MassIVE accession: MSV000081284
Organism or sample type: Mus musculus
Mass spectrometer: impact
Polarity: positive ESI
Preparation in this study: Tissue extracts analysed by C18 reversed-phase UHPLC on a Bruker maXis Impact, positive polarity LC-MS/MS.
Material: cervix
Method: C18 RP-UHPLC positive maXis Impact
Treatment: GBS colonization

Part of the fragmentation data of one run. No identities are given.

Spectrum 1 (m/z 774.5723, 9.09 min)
m/z          int
-------------------------
773.024      140
772.527      118
771.490      47
757.559      29
756.552      71
226.951      25
185.076      73
184.072      1000

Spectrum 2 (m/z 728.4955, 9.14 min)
m/z          int
-------------------------
728.497      1000
726.903      20
726.496      22
726.138      21
725.838      32
725.495      42
585.491      37
550.782      19
458.838      23
339.294      26
184.073      108
117.090      22

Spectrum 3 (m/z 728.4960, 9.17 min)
m/z          int
-------------------------
728.497      1000
726.500      24
726.166      29
725.830      45
725.483      18
550.781      18
430.845      16
341.301      19
340.280      17
339.287      31
184.070      51

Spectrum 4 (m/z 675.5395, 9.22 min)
m/z          int
-------------------------
673.768      144
673.436      90
672.489      52
650.093      45
649.753      66
339.352      44
338.344      111
337.105      112
185.075      40
184.071      1000
158.964      42

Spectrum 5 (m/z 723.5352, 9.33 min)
m/z          int
-------------------------
723.534      709
721.481      99
698.127      97
666.477      91
665.466      268
664.467      789
664.358      56
597.475      56
542.479      80
541.473      339
541.405      56
540.470      1000
397.278      55
359.255      57
226.950      54
184.071      260
146.980      191
86.095       53

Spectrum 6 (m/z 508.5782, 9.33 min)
m/z          int
-------------------------
508.579      1000
240.916      26

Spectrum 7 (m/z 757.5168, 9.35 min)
m/z          int
-------------------------
757.516      543
185.075      43
184.071      1000
124.998      20

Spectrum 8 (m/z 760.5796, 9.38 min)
m/z          int
-------------------------
760.580      114
759.020      112
758.519      333
758.450      28
758.017      631
757.516      763
185.074      59
184.071      1000

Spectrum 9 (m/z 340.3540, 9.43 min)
m/z          int
-------------------------
340.353      1000
338.337      30
88.075       164

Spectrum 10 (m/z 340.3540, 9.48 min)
m/z          int
-------------------------
340.354      1000
338.340      69
88.075       152

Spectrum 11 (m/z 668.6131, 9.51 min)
m/z          int
-------------------------
668.613      443
313.295      24
312.294      233
311.291      1000
284.263      201
283.260      948

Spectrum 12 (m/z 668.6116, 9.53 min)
m/z          int
-------------------------
668.612      455
313.297      22
312.295      236
311.291      991
311.227      21
285.266      24
284.262      166
283.260      1000

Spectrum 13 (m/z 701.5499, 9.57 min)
m/z          int
-------------------------
362.922      50
311.286      22
226.948      230
185.074      43
184.071      1000
158.962      38
90.978       23

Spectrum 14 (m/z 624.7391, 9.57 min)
m/z          int
-------------------------
623.026      175
622.022      1000
558.009      35
539.999      103
477.983      37
475.990      21
455.982      22

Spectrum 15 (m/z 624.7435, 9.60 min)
m/z          int
-------------------------
623.025      180
622.021      1000
558.011      41
539.999      109
477.984      40
475.985      23
393.966      23

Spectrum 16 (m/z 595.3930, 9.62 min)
m/z          int
-------------------------
595.390      1000
330.880      54
320.858      116
252.877      154
226.947      220
184.886      115
184.071      54

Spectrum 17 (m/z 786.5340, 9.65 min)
m/z          int
-------------------------
786.534      903
784.492      44
783.552      47
649.515      61
648.502      117
647.498      312
643.457      42
605.541      139
604.531      53
603.532      186
600.506      51
466.857      84
398.873      46
263.237      43
226.948      66
185.075      48
184.070      1000
146.978      55

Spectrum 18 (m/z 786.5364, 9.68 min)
m/z          int
-------------------------
786.532      601
784.478      61
783.561      87
783.494      36
649.503      47
648.498      167
647.498      482
605.542      112
603.526      174
558.790      44
534.838      40
420.850      59
398.875      40
361.268      43
226.946      38
185.074      86
184.071      1000
146.983      57

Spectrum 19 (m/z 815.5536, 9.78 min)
m/z          int
-------------------------
815.552      1000
813.514      54
812.516      124
629.538      50
627.528      70
605.538      35
226.948      58
207.995      200
185.071      42
184.070      554

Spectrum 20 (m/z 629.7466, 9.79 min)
m/z          int
-------------------------
629.747      1000
226.948      210
158.964      107

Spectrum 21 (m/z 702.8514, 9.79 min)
m/z          int
-------------------------
700.466      50
678.454      42
678.126      46
430.911      59
362.923      158
226.948      1000
185.074      57
184.070      854
158.960      277
90.976       64

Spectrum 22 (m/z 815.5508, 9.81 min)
m/z          int
-------------------------
815.553      1000
813.507      57
812.514      88
673.515      32
631.563      28
629.540      62
628.530      37
329.247      26
226.948      58
207.995      88
185.071      27
184.070      380

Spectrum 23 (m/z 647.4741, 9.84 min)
m/z          int
-------------------------
647.477      1000
645.470      120
645.093      53
644.754      52
644.421      85
644.089      59
416.884      55
348.895      80
335.218      64
308.903      62
226.946      117
158.963      71

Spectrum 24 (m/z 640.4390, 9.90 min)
m/z          int
-------------------------
640.437      1000
638.752      120
615.073      64
390.847      84
362.856      76
348.900      49
322.868      51
311.276      45
284.263      66
283.260      81
265.962      47
226.945      52
158.957      62

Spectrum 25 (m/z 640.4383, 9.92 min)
m/z          int
-------------------------
640.439      1000
638.616      74
637.541      63
430.845      70
390.849      148
362.855      89
322.860      92
283.261      214
226.948      53

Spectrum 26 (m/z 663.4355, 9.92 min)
m/z          int
-------------------------
663.439      678
661.449      98
660.409      82
311.290      1000
283.259      785
226.945      173
184.881      59
158.960      84

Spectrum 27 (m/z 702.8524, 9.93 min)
m/z          int
-------------------------
678.443      99
678.119      50
520.500      55
430.916      57
430.846      30
362.923      100
294.933      70
282.276      35
265.270      100
264.265      467
252.264      38
227.952      36
226.948      1000
184.071      252
158.962      237

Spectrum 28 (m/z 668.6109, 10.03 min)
m/z          int
-------------------------
668.612      529
648.760      39
352.830      26
313.299      22
312.293      245
311.290      991
297.272      22
285.264      33
284.263      176
283.259      1000
226.947      131
158.960      28

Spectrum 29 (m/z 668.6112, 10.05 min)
m/z          int
-------------------------
668.611      482
313.299      37
312.294      181
311.290      976
285.266      31
284.261      227
283.259      1000
226.948      85
158.962      64

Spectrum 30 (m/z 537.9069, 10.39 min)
m/z          int
-------------------------
282.279      81
280.258      161
265.962      160
265.269      55
264.264      162
263.253      154
262.249      1000
250.253      49
226.947      68
197.972      91
158.959      67
129.985      349
90.975       78

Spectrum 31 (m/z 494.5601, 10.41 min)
m/z          int
-------------------------
494.561      1000
270.315      19
226.951      84
184.885      17
158.961      226
90.975       98

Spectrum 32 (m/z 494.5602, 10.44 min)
m/z          int
-------------------------
494.560      1000
226.947      90
158.961      150
90.976       147

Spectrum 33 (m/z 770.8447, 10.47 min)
m/z          int
-------------------------
745.503      57
430.910      145
362.918      230
294.933      113
265.953      49
227.956      46
226.947      1000
164.004      56
158.962      147
90.975       60

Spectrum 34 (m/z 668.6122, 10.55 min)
m/z          int
-------------------------
668.613      502
491.374      34
352.826      35
312.296      241
311.292      1000
285.267      35
284.259      224
283.260      954
265.959      56
226.948      206
158.963      102

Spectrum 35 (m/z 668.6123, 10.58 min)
m/z          int
-------------------------
668.614      443
491.370      74
352.833      61
312.295      229
311.290      1000
311.202      38
284.262      216
283.259      973
226.947      179
158.961      84
129.985      38

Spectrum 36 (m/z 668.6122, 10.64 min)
m/z          int
-------------------------
668.611      538
629.372      27
362.922      25
352.826      20
313.300      44
312.294      218
311.291      1000
311.233      28
284.265      195
283.259      990
265.963      37
226.949      255
158.961      133
90.975       39

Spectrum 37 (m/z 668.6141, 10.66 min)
m/z          int
-------------------------
668.612      471
643.770      29
312.297      176
311.291      893
284.263      185
283.260      1000
265.959      29
226.947      256
158.961      117
90.977       48

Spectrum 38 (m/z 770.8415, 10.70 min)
m/z          int
-------------------------
770.832      34
498.893      25
431.913      21
430.906      89
363.928      25
362.923      233
362.881      21
294.931      95
265.957      52
226.948      1000
195.001      26
158.963      176
90.976       36

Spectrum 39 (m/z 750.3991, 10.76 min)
m/z          int
-------------------------
750.397      32
713.370      23
712.378      191
711.372      447
710.374      458
709.374      1000
226.948      81
216.916      27
184.068      34
158.961      37
90.973       24

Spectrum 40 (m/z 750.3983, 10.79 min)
m/z          int
-------------------------
713.377      30
712.375      141
711.374      569
710.376      432
710.263      21
709.374      1000
709.273      27
693.345      22
226.949      73
158.963      24

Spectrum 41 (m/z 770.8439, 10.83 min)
m/z          int
-------------------------
430.907      129
408.346      27
369.352      29
368.350      67
363.922      24
362.921      207
340.315      62
312.298      39
311.293      121
294.936      55
284.262      30
283.260      113
265.956      83
227.952      35
226.948      1000
158.962      210
90.977       54

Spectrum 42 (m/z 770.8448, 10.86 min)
m/z          int
-------------------------
646.577      21
498.888      24
430.906      117
369.345      21
368.351      70
362.921      187
340.317      35
312.293      24
311.293      146
294.931      49
283.258      90
265.963      51
227.952      55
226.948      1000
158.961      100
90.976       32

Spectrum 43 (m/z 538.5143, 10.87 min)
m/z          int
-------------------------
536.578      23
536.332      30
520.508      44
283.283      33
282.277      129
266.274      24
265.961      83
265.268      192
264.265      1000
256.258      22
253.272      31
252.266      103
226.948      33
197.972      56
158.962      51
129.985      184
90.976       39

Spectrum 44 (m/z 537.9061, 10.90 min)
m/z          int
-------------------------
536.330      52
520.495      31
283.282      31
282.278      199
266.272      44
265.960      105
265.269      194
264.266      1000
256.261      22
252.266      131
226.950      109
200.954      27
197.973      86
158.962      97
129.986      252
90.974       32

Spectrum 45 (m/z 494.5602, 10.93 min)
m/z          int
-------------------------
494.562      1000
242.288      28
226.949      292
176.973      27
158.963      389
90.976       140

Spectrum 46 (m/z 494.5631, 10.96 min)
m/z          int
-------------------------
494.563      1000
226.948      282
158.962      496
90.977       268

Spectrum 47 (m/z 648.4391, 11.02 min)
m/z          int
-------------------------
648.440      1000
645.663      52
398.871      52
265.951      59
243.944      70
242.921      97
226.949      294
158.964      237
107.966      69
90.974       86

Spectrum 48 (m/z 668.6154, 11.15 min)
m/z          int
-------------------------
668.614      436
313.300      27
312.295      265
311.292      995
294.937      25
284.262      231
283.261      1000
283.210      24
265.959      37
243.940      20
226.949      325
158.962      84
90.977       50

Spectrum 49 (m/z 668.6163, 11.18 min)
m/z          int
-------------------------
668.614      522
313.298      40
312.295      266
311.292      996
284.263      255
283.261      1000
265.960      28
227.952      33
226.949      303
158.964      133
90.977       33

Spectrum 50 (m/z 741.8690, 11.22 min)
m/z          int
-------------------------
600.508      60
599.511      82
469.928      53
401.937      191
362.925      91
333.947      72
313.273      104
265.960      1000
227.949      62
226.949      566
200.948      55
197.973      137
158.963      205
129.986      125

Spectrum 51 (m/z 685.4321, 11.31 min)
m/z          int
-------------------------
685.432      1000
682.796      7
682.468      8
311.294      5
226.949      7
158.963      10

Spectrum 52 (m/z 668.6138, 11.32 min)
m/z          int
-------------------------
668.616      549
553.333      80
552.331      38
497.265      49
496.266      44
312.296      183
311.292      1000
284.263      259
283.262      971
283.213      49
265.958      66
227.953      57
226.949      586
158.963      310
129.982      59
90.977       109

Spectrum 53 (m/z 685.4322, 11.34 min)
m/z          int
-------------------------
685.432      1000
685.283      11

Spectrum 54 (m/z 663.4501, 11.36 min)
m/z          int
-------------------------
663.451      203
609.385      56
608.390      216
607.389      439
552.330      318
551.326      867
497.271      84
496.267      331
495.262      1000
495.183      43
440.199      95
439.199      222
383.135      66
311.291      103
283.261      83
226.950      220
158.964      148
90.977       83

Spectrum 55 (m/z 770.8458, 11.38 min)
m/z          int
-------------------------
745.502      32
430.907      163
363.929      31
362.922      280
294.937      34
265.960      33
227.952      55
226.950      1000
158.961      163
90.979       45

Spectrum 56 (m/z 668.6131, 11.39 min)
m/z          int
-------------------------
668.615      436
553.329      83
497.265      72
496.266      46
440.199      41
362.925      56
312.297      253
311.292      966
285.267      40
284.267      315
283.261      1000
265.968      63
227.952      36
226.950      645
158.964      280
90.976       100

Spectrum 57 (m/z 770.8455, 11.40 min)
m/z          int
-------------------------
498.893      23
430.911      142
362.923      259
294.937      97
265.960      29
227.952      31
226.949      1000
226.917      42
158.963      114
90.976       67

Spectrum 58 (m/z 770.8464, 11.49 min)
m/z          int
-------------------------
430.909      128
363.927      22
362.925      213
294.935      76
265.962      34
227.955      81
226.950      1000
158.964      138
90.976       32

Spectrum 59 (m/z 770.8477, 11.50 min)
m/z          int
-------------------------
498.900      30
430.910      87
362.922      200
294.937      56
265.959      57
228.953      23
227.953      28
226.950      1000
158.963      150
90.976       83

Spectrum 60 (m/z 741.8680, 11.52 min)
m/z          int
-------------------------
600.506      63
599.506      139
430.908      58
401.937      135
362.923      72
333.946      47
330.284      51
313.270      66
294.939      59
266.962      133
265.960      1000
227.954      49
226.950      777
197.973      130
158.963      130
129.985      135
90.971       49

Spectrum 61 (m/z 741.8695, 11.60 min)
m/z          int
-------------------------
600.498      54
599.495      100
469.927      60
430.918      57
401.936      85
362.926      93
266.970      58
265.961      803
227.952      82
226.950      1000
197.973      54
158.963      171
129.987      199
90.976       99

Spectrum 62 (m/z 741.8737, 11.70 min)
m/z          int
-------------------------
599.499      102
469.927      59
401.935      238
362.927      64
266.958      49
265.961      1000
227.955      75
226.951      842
198.958      67
197.975      136
158.964      99
129.985      191
90.977       117

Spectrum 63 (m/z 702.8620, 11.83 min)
m/z          int
-------------------------
430.916      43
362.925      124
294.936      34
265.962      30
227.956      41
226.951      1000
158.963      255
90.977       68

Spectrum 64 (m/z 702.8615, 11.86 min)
m/z          int
-------------------------
430.912      48
362.925      121
294.936      47
265.962      23
227.955      32
226.950      1000
158.963      258
90.977       103

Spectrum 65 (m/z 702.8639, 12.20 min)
m/z          int
-------------------------
430.914      71
362.926      159
294.938      48
227.954      32
226.951      1000
158.964      215
90.977       57

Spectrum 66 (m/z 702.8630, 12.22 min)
m/z          int
-------------------------
486.860      27
430.917      48
368.898      25
362.926      80
350.900      20
294.938      63
292.912      20
288.921      169
227.952      41
226.951      1000
226.910      36
220.931      41
184.073      175
158.964      320
90.977       127
